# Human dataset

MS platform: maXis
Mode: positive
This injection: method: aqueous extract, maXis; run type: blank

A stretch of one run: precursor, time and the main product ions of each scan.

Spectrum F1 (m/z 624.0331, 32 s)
393.9690: 29; 413.9759: 29; 415.9722: 21; 455.9874: 28; 475.9906: 24; 477.9883: 44; 540.0051: 112; 558.0146: 49; 622.0283: 999; 624.0289: 26

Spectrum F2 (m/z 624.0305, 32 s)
393.9696: 36; 413.9747: 20; 415.9713: 18; 455.9858: 25; 475.9909: 26; 477.9892: 58; 540.0050: 120; 558.0153: 43; 622.0283: 999; 624.0331: 24

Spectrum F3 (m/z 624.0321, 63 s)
393.9695: 31; 413.9743: 24; 415.9707: 21; 455.9858: 23; 475.9907: 30; 477.9880: 49; 540.0035: 127; 558.0128: 36; 622.0283: 999; 624.0325: 21

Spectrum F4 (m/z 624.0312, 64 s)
393.9691: 34; 413.9762: 23; 415.9711: 17; 455.9859: 24; 475.9924: 27; 477.9871: 44; 540.0044: 101; 558.0160: 38; 622.0282: 999; 624.0302: 21

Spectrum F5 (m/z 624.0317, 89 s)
393.9697: 30; 413.9745: 17; 415.9709: 18; 455.9864: 23; 475.9916: 22; 477.9880: 48; 540.0033: 110; 558.0138: 36; 622.0286: 999; 624.0328: 20

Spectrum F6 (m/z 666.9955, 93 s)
238.1231: 124; 433.9406: 144; 433.9820: 107; 592.9389: 111; 601.9880: 132; 602.0195: 107; 603.0220: 112; 618.2565: 117; 622.0248: 999; 623.0393: 288

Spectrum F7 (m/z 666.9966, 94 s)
112.1262: 88; 321.8462: 99; 323.2229: 126; 359.2473: 134; 455.9837: 88; 477.9883: 147; 539.9956: 95; 622.0269: 999; 622.1063: 133; 623.0052: 127

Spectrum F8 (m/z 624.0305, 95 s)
331.9540: 18; 393.9694: 31; 413.9755: 20; 455.9854: 28; 475.9925: 29; 477.9873: 44; 540.0051: 106; 558.0143: 43; 622.0284: 999; 624.0294: 19

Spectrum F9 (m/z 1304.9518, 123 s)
267.1139: 102; 639.9686: 139; 683.9423: 222; 701.9578: 999; 702.9498: 152; 703.9492: 234; 704.9662: 132; 711.9375: 147; 724.9757: 129; 838.6076: 103

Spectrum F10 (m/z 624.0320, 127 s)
393.9703: 25; 413.9765: 19; 415.9718: 18; 455.9850: 24; 475.9926: 24; 477.9875: 44; 540.0043: 108; 558.0150: 35; 622.0283: 999; 624.0317: 18

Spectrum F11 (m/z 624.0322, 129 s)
393.9701: 29; 413.9752: 21; 415.9713: 19; 455.9858: 25; 475.9912: 26; 477.9876: 48; 540.0043: 112; 558.0142: 34; 622.0282: 999; 624.0305: 23

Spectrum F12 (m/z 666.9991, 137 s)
289.9495: 114; 408.1100: 106; 487.1951: 131; 539.9982: 185; 540.0306: 132; 546.3703: 106; 556.0257: 107; 602.0525: 107; 622.0279: 999; 623.0295: 207

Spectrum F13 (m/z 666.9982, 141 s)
161.0168: 139; 281.7195: 125; 295.1956: 129; 341.2367: 199; 400.8303: 123; 413.9869: 135; 457.9873: 135; 478.0162: 165; 620.9387: 135; 622.0261: 999

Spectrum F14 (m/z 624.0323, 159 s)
393.9692: 36; 413.9741: 16; 415.9723: 19; 455.9843: 31; 475.9915: 25; 477.9888: 49; 540.0052: 106; 558.0150: 44; 622.0286: 999; 624.0310: 22

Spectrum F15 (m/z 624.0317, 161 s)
331.9539: 18; 393.9702: 28; 413.9758: 20; 455.9852: 22; 475.9926: 27; 477.9870: 45; 540.0050: 118; 558.0139: 35; 622.0285: 999; 624.0310: 23

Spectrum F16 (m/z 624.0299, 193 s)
393.9692: 34; 413.9753: 19; 415.9708: 19; 455.9861: 21; 475.9925: 33; 477.9881: 50; 540.0043: 111; 558.0152: 38; 622.0287: 999; 624.0298: 25

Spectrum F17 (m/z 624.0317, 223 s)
331.9532: 20; 393.9686: 35; 413.9754: 23; 455.9873: 30; 475.9929: 36; 477.9896: 47; 540.0043: 105; 558.0151: 35; 622.0287: 999; 624.0327: 20

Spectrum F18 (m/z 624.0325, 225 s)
393.9698: 34; 413.9761: 18; 415.9712: 18; 455.9876: 23; 475.9923: 27; 477.9870: 49; 540.0044: 116; 558.0134: 37; 622.0286: 999; 624.0319: 25

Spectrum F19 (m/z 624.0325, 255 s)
331.9531: 20; 393.9694: 26; 413.9742: 18; 455.9875: 27; 475.9930: 26; 477.9882: 52; 540.0048: 118; 558.0160: 41; 622.0289: 999; 624.0313: 22

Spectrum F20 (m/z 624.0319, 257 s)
393.9710: 29; 413.9757: 22; 415.9709: 23; 455.9875: 30; 475.9923: 25; 477.9880: 50; 540.0043: 123; 558.0152: 42; 622.0289: 999; 624.0312: 26

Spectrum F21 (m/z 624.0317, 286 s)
393.9703: 33; 413.9752: 20; 415.9699: 18; 455.9855: 26; 475.9920: 30; 477.9880: 44; 540.0059: 118; 541.0065: 19; 558.0143: 38; 622.0289: 999

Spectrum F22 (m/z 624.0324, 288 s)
393.9700: 34; 413.9754: 18; 415.9723: 18; 455.9854: 30; 475.9903: 34; 477.9879: 55; 540.0048: 110; 558.0159: 43; 622.0284: 999; 624.0342: 19

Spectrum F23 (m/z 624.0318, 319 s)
393.9705: 33; 413.9759: 25; 415.9720: 22; 455.9857: 29; 475.9914: 35; 477.9890: 60; 540.0046: 139; 558.0150: 47; 622.0283: 999; 624.0325: 26

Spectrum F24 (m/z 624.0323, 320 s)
393.9697: 30; 413.9751: 20; 415.9707: 20; 455.9858: 29; 475.9924: 27; 477.9883: 52; 540.0055: 117; 558.0162: 38; 622.0289: 999; 624.0347: 21

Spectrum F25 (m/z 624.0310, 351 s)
393.9688: 36; 415.9721: 21; 455.9851: 27; 475.9915: 27; 477.9887: 46; 540.0049: 111; 541.0084: 18; 558.0143: 41; 622.0286: 999; 624.0308: 30

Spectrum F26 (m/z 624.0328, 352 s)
393.9706: 34; 413.9771: 21; 415.9723: 24; 455.9842: 29; 475.9930: 31; 477.9877: 51; 540.0055: 107; 558.0137: 50; 622.0287: 999; 624.0294: 22

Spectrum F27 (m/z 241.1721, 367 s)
95.0040: 400; 100.0210: 186; 111.0359: 999; 113.0174: 144; 127.0329: 278; 129.0486: 510; 145.0446: 232; 207.1326: 174; 223.1662: 367; 241.1731: 419

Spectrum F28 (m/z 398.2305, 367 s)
113.9646: 247; 115.9603: 999; 133.9695: 226; 157.9719: 228; 229.9171: 203; 269.9590: 203; 290.9257: 300; 311.9518: 276; 326.9861: 222; 393.9684: 312

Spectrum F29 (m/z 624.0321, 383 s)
393.9704: 39; 413.9756: 20; 455.9860: 29; 475.9920: 39; 477.9875: 59; 540.0057: 130; 541.0073: 20; 558.0157: 47; 622.0279: 999; 624.0322: 28

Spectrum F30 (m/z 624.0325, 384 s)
393.9702: 29; 413.9756: 19; 455.9879: 25; 475.9913: 28; 477.9887: 47; 540.0046: 116; 541.0068: 21; 558.0151: 39; 622.0289: 999; 624.0344: 23

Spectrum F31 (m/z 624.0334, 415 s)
393.9701: 28; 413.9753: 21; 415.9691: 22; 455.9867: 29; 475.9929: 31; 477.9883: 56; 540.0052: 119; 558.0165: 44; 622.0281: 999; 624.0322: 25

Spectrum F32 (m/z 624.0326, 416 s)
393.9699: 31; 413.9775: 19; 415.9722: 20; 455.9871: 28; 475.9907: 30; 477.9879: 53; 540.0049: 137; 558.0139: 42; 622.0287: 999; 624.0310: 23

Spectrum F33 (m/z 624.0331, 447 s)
331.9533: 22; 393.9712: 32; 413.9770: 21; 455.9855: 24; 475.9932: 28; 477.9889: 49; 540.0059: 120; 558.0166: 46; 622.0290: 999; 624.0337: 21

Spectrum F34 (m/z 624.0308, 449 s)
393.9687: 30; 413.9771: 21; 415.9720: 18; 455.9846: 21; 475.9921: 30; 477.9883: 53; 540.0048: 125; 558.0155: 42; 622.0287: 999; 624.0326: 23

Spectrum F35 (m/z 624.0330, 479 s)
393.9703: 35; 413.9749: 20; 455.9856: 31; 475.9922: 34; 477.9878: 48; 540.0042: 116; 541.0059: 19; 558.0142: 42; 622.0286: 999; 624.0306: 23

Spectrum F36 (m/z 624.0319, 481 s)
331.9527: 22; 393.9698: 34; 413.9765: 19; 455.9860: 26; 475.9919: 30; 477.9879: 50; 540.0051: 120; 558.0151: 47; 622.0289: 999; 624.0320: 23

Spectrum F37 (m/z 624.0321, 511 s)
393.9686: 33; 413.9771: 19; 415.9709: 22; 455.9862: 30; 475.9909: 33; 477.9882: 51; 540.0046: 114; 558.0147: 49; 622.0284: 999; 624.0353: 20

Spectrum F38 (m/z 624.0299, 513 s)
393.9700: 34; 413.9776: 21; 455.9865: 28; 475.9920: 35; 477.9883: 58; 540.0046: 126; 541.0062: 22; 558.0155: 45; 622.0286: 999; 624.0307: 29

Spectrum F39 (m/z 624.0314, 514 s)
331.9522: 20; 393.9710: 36; 415.9723: 21; 455.9859: 22; 475.9927: 32; 477.9889: 53; 540.0053: 128; 558.0159: 51; 622.0289: 999; 624.0300: 25

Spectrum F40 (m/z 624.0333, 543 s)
393.9709: 29; 413.9758: 19; 415.9719: 21; 455.9867: 34; 475.9916: 37; 477.9884: 64; 540.0062: 149; 558.0158: 52; 622.0293: 999; 624.0314: 24

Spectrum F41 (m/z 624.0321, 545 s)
393.9707: 29; 413.9767: 22; 415.9721: 25; 455.9871: 25; 475.9922: 27; 477.9903: 54; 540.0048: 126; 558.0164: 46; 622.0295: 999; 624.0341: 21

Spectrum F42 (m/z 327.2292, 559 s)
97.0680: 126; 104.0110: 114; 117.0672: 114; 129.8374: 131; 154.0740: 118; 187.9508: 161; 191.9933: 126; 241.1671: 126; 325.2136: 195; 327.2276: 999

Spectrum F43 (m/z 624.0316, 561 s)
331.9539: 23; 393.9697: 32; 413.9750: 26; 455.9866: 26; 475.9920: 36; 477.9892: 56; 540.0057: 124; 558.0155: 42; 622.0287: 999; 624.0311: 23

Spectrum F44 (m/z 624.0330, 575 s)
331.9529: 22; 393.9708: 34; 455.9863: 29; 475.9932: 25; 477.9886: 53; 540.0048: 123; 541.0117: 19; 558.0151: 43; 622.0291: 999; 624.0331: 19

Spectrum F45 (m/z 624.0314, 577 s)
393.9696: 33; 413.9766: 19; 415.9734: 24; 455.9873: 26; 475.9928: 31; 477.9876: 48; 540.0059: 142; 558.0142: 50; 622.0286: 999; 624.0328: 28

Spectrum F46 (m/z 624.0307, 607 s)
331.9532: 29; 393.9705: 48; 413.9738: 33; 455.9853: 33; 475.9937: 39; 477.9884: 63; 540.0049: 138; 558.0139: 59; 622.0280: 999; 624.0313: 28

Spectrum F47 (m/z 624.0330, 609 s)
393.9705: 28; 413.9744: 24; 415.9712: 21; 455.9863: 25; 475.9925: 43; 477.9904: 61; 540.0038: 125; 558.0151: 44; 622.0286: 999; 624.0331: 22

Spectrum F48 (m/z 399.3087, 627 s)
115.9602: 999; 131.9734: 232; 133.9714: 227; 228.9092: 194; 247.9355: 325; 311.9574: 224; 331.9451: 222; 351.9709: 176; 393.9763: 180; 399.3068: 477

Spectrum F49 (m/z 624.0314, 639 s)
331.9518: 22; 393.9714: 42; 413.9760: 25; 415.9726: 26; 455.9871: 34; 475.9938: 33; 477.9887: 64; 540.0046: 137; 558.0149: 48; 622.0283: 999

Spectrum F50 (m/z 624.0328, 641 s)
393.9704: 41; 413.9749: 19; 455.9846: 30; 475.9933: 31; 477.9882: 58; 540.0045: 143; 541.0100: 28; 558.0156: 48; 622.0285: 999; 624.0330: 31

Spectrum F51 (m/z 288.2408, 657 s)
107.0851: 661; 133.0471: 705; 135.0835: 999; 136.0823: 830; 149.0468: 573; 178.1665: 691; 188.1501: 698; 213.1655: 683; 217.1573: 647; 238.9038: 529

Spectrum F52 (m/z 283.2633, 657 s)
95.0872: 744; 111.0816: 806; 119.0825: 723; 126.0982: 813; 131.0823: 999; 135.1174: 992; 149.0446: 689; 157.1014: 599; 163.1509: 641; 197.1327: 710

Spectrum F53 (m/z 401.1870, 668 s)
100.9564: 176; 115.9587: 999; 117.9600: 409; 131.9755: 204; 133.9732: 289; 134.9698: 170; 159.9706: 189; 299.1890: 180; 395.9658: 231; 399.3095: 214

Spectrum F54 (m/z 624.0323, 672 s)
331.9529: 23; 393.9702: 36; 413.9763: 23; 455.9870: 35; 475.9909: 34; 477.9885: 52; 540.0053: 153; 558.0178: 55; 622.0291: 999; 624.0324: 26

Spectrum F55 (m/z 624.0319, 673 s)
331.9550: 25; 393.9690: 44; 413.9759: 29; 415.9727: 24; 455.9863: 34; 475.9938: 39; 477.9872: 61; 540.0054: 157; 558.0139: 54; 622.0284: 999

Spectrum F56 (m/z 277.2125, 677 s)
123.0895: 133; 149.0238: 999; 150.0243: 165; 155.0874: 160; 169.9689: 137; 178.9234: 137; 203.9442: 144; 213.9234: 192; 257.2231: 140; 275.2380: 295

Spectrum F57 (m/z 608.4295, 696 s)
127.9915: 276; 170.0026: 294; 188.0127: 335; 310.1586: 505; 311.1663: 915; 312.1667: 327; 327.1662: 399; 329.1772: 999; 330.1773: 308; 347.1866: 811

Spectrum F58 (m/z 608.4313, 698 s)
113.9778: 250; 170.0026: 207; 202.0274: 213; 310.1624: 414; 311.1650: 883; 312.1706: 368; 327.1668: 212; 329.1750: 999; 330.1804: 335; 347.1864: 515

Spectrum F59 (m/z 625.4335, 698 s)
393.9689: 37; 413.9755: 35; 415.9735: 31; 475.9917: 34; 477.9857: 76; 540.0051: 145; 541.0063: 64; 558.0163: 69; 622.0273: 999; 623.0295: 391

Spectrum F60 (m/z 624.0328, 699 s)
331.9527: 24; 393.9707: 34; 413.9761: 24; 455.9854: 27; 475.9933: 35; 477.9889: 59; 540.0059: 121; 558.0150: 46; 622.0289: 999; 624.0325: 23

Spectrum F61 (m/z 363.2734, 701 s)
118.9976: 202; 121.0134: 999; 122.0130: 235; 137.0082: 816; 153.0027: 372; 171.0127: 351; 172.0185: 207; 172.0484: 181; 233.1381: 224; 363.2763: 192

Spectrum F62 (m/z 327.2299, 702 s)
141.1376: 439; 150.9882: 513; 175.1545: 547; 187.0052: 452; 205.2050: 432; 218.0865: 466; 267.0951: 432; 267.2738: 419; 271.2400: 999; 284.2950: 547

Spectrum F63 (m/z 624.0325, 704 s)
393.9714: 44; 413.9770: 29; 415.9724: 26; 455.9885: 28; 475.9942: 37; 477.9894: 60; 540.0054: 154; 558.0169: 54; 622.0286: 999; 624.0330: 35

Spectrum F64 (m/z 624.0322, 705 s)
331.9545: 18; 393.9700: 39; 413.9766: 25; 455.9859: 34; 475.9921: 32; 477.9896: 59; 540.0039: 126; 558.0143: 43; 622.0288: 999; 624.0324: 31

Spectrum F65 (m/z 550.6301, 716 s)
188.1105: 109; 235.1671: 116; 295.1944: 108; 298.3639: 121; 311.1504: 141; 313.1969: 121; 328.2405: 125; 334.9185: 111; 548.0352: 151; 550.6302: 999

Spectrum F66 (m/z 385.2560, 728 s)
121.0141: 999; 137.0083: 959; 145.0993: 174; 153.0019: 589; 155.0212: 290; 170.8537: 188; 171.0092: 310; 251.1540: 401; 321.0465: 214; 327.2184: 202

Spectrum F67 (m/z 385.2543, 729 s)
121.0145: 999; 137.0100: 747; 138.0025: 195; 153.0030: 451; 171.0132: 512; 205.0759: 162; 226.0542: 179; 251.1448: 201; 303.3062: 238; 360.2483: 260

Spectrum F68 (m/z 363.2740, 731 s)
121.0137: 999; 122.9950: 157; 137.0088: 479; 138.0084: 171; 138.9850: 153; 139.0078: 105; 153.0038: 388; 155.0186: 109; 171.0125: 188; 251.1501: 143

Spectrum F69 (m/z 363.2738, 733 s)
119.9938: 124; 121.0125: 999; 122.0148: 110; 137.0092: 628; 138.0059: 144; 153.0035: 478; 171.0140: 332; 233.1383: 104; 251.1515: 215; 267.1360: 99

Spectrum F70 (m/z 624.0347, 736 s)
393.9698: 38; 413.9779: 31; 415.9718: 21; 455.9871: 31; 475.9906: 40; 477.9904: 71; 540.0047: 128; 558.0170: 51; 622.0280: 999; 624.0305: 26

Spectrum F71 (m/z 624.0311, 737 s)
331.9528: 38; 393.9707: 39; 415.9717: 24; 455.9876: 34; 475.9943: 44; 477.9892: 66; 540.0061: 164; 558.0144: 53; 622.0283: 999; 624.0305: 26

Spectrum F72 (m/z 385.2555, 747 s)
121.0128: 878; 137.0079: 999; 153.0037: 442; 155.0149: 206; 171.0169: 273; 172.0156: 203; 207.0427: 177; 251.1537: 363; 267.1403: 177; 363.2780: 182

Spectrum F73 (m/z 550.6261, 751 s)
131.9318: 55; 178.9968: 50; 195.9938: 56; 211.1502: 50; 223.0635: 76; 286.2825: 47; 338.2043: 47; 354.1988: 50; 374.2495: 60; 550.6215: 999

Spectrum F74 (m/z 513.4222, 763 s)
151.0844: 75; 162.0718: 58; 179.0071: 105; 179.1907: 71; 180.9966: 63; 192.0327: 59; 234.0426: 63; 255.8962: 62; 430.3772: 60; 513.4218: 999

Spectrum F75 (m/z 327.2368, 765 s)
107.0848: 115; 123.1187: 114; 141.0747: 130; 165.1237: 131; 169.0229: 124; 175.0638: 130; 216.9305: 145; 285.2878: 154; 325.2163: 213; 327.2361: 999

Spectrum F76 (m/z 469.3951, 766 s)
259.0622: 45; 270.2392: 48; 274.0595: 43; 293.0626: 49; 300.9001: 47; 343.0365: 43; 353.9083: 43; 413.8148: 44; 428.2323: 58; 469.3959: 999

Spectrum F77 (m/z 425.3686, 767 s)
121.1025: 65; 141.0030: 72; 141.0230: 111; 158.9904: 73; 173.0160: 69; 183.0459: 102; 184.9911: 67; 189.0265: 77; 361.2163: 96; 425.3690: 999

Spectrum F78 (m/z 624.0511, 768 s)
331.9627: 25; 393.9801: 56; 413.9859: 29; 455.9992: 28; 476.0055: 34; 478.0017: 67; 540.0196: 139; 558.0282: 62; 622.0455: 999; 624.0515: 26

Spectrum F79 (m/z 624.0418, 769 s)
331.9577: 23; 393.9754: 42; 413.9814: 31; 455.9930: 31; 475.9991: 35; 477.9951: 56; 540.0132: 130; 558.0240: 48; 622.0380: 999; 624.0411: 30

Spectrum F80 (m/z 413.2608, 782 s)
155.0283: 71; 155.1026: 79; 159.0286: 70; 171.0023: 74; 171.1062: 110; 173.0383: 110; 189.0140: 196; 301.1353: 477; 302.1451: 73; 413.2602: 999

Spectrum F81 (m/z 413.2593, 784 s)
133.0417: 99; 149.1410: 103; 189.0150: 269; 301.1371: 513; 302.1444: 145; 324.1174: 107; 395.2935: 107; 396.3602: 144; 411.3531: 113; 413.2589: 999

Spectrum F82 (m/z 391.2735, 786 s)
80.0023: 37; 121.0054: 36; 121.0235: 60; 134.0961: 33; 147.0835: 34; 149.0208: 999; 150.0263: 77; 151.0230: 37; 234.9066: 33; 389.2430: 42

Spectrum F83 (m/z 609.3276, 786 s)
133.0826: 120; 145.0104: 127; 161.1327: 111; 211.1347: 115; 261.1462: 122; 303.1808: 116; 329.2325: 113; 432.0312: 124; 607.3188: 152; 609.3269: 999

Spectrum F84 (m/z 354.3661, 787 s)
139.1090: 40; 142.1261: 43; 150.1268: 40; 158.1502: 81; 258.8736: 45; 284.2894: 596; 285.2885: 174; 286.1762: 41; 295.0233: 44; 354.3658: 999

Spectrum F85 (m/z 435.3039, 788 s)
123.1092: 80; 193.0111: 122; 193.0503: 340; 194.0500: 139; 209.0441: 999; 210.0443: 242; 211.0470: 116; 211.0556: 140; 321.1603: 123; 393.2923: 134

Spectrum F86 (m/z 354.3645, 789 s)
111.1141: 108; 115.0775: 115; 163.9072: 117; 173.1600: 103; 203.0595: 108; 207.9434: 144; 224.0072: 103; 284.2845: 444; 285.2932: 211; 354.3634: 999

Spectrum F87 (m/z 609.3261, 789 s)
195.9927: 143; 244.8371: 228; 318.2029: 185; 328.2317: 164; 329.1887: 155; 355.0601: 178; 445.3232: 141; 445.3903: 157; 469.2994: 159; 609.3221: 999

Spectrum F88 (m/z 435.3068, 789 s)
179.0007: 144; 193.0478: 580; 194.0504: 115; 195.0467: 158; 196.0532: 149; 209.0442: 999; 210.0424: 219; 305.1750: 116; 321.1679: 302; 323.1850: 111

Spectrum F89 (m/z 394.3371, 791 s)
134.0942: 155; 149.0198: 106; 153.0018: 51; 173.0134: 89; 185.1195: 47; 251.1472: 49; 322.9681: 49; 323.2478: 103; 324.2599: 59; 394.3373: 999

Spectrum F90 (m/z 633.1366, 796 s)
223.0580: 396; 225.0604: 509; 283.0415: 236; 285.0007: 271; 286.9978: 466; 299.0558: 234; 355.0546: 536; 356.0621: 293; 357.0551: 444; 633.1371: 999

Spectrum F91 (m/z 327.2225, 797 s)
117.0649: 117; 135.1173: 124; 151.1465: 121; 171.0817: 103; 183.1266: 107; 200.2145: 126; 211.1490: 99; 249.8735: 111; 260.2377: 121; 327.2241: 999

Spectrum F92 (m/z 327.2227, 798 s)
166.0160: 113; 177.1296: 97; 186.2113: 97; 189.1249: 97; 202.8698: 93; 250.1429: 111; 251.9010: 94; 283.3115: 93; 284.2875: 111; 327.2214: 999

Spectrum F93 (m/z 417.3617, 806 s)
96.0836: 108; 122.0572: 100; 149.0207: 999; 150.0219: 137; 193.0499: 457; 194.0467: 144; 209.0437: 398; 211.0278: 102; 276.8516: 102; 315.1789: 131

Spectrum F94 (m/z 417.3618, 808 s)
108.0926: 112; 126.1202: 104; 149.0195: 999; 193.0511: 379; 209.0426: 213; 209.7793: 127; 234.0998: 131; 415.0834: 134; 415.3570: 116; 417.3671: 233

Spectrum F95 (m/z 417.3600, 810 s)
121.0291: 131; 149.0206: 999; 150.0186: 128; 193.0516: 180; 194.0491: 142; 209.0416: 374; 211.0454: 126; 221.0418: 101; 415.3003: 147; 415.3417: 94

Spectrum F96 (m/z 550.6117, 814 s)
103.0031: 30; 167.0690: 24; 238.1632: 23; 253.1119: 27; 257.0038: 24; 298.3366: 46; 299.3358: 28; 327.2111: 39; 548.3576: 25; 550.6099: 999

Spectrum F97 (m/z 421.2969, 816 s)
149.0187: 156; 185.0046: 93; 211.0345: 84; 309.1787: 241; 341.1895: 87; 365.2353: 468; 366.2374: 252; 367.2363: 102; 377.2366: 89; 421.2964: 999

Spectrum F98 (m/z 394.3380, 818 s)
106.0622: 7; 134.0937: 167; 135.0980: 19; 251.1644: 6; 322.2470: 31; 323.2527: 52; 324.2578: 8; 336.2583: 5; 394.3397: 999

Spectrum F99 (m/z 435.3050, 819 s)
164.9826: 178; 193.0502: 534; 209.0442: 999; 209.0835: 218; 210.0479: 366; 211.0524: 179; 230.9899: 193; 305.1698: 191; 321.1674: 200; 394.3295: 230

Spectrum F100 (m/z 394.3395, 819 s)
106.0637: 8; 134.0938: 162; 135.0964: 21; 282.2156: 7; 322.2455: 41; 323.2524: 50; 324.2571: 12; 394.3387: 999
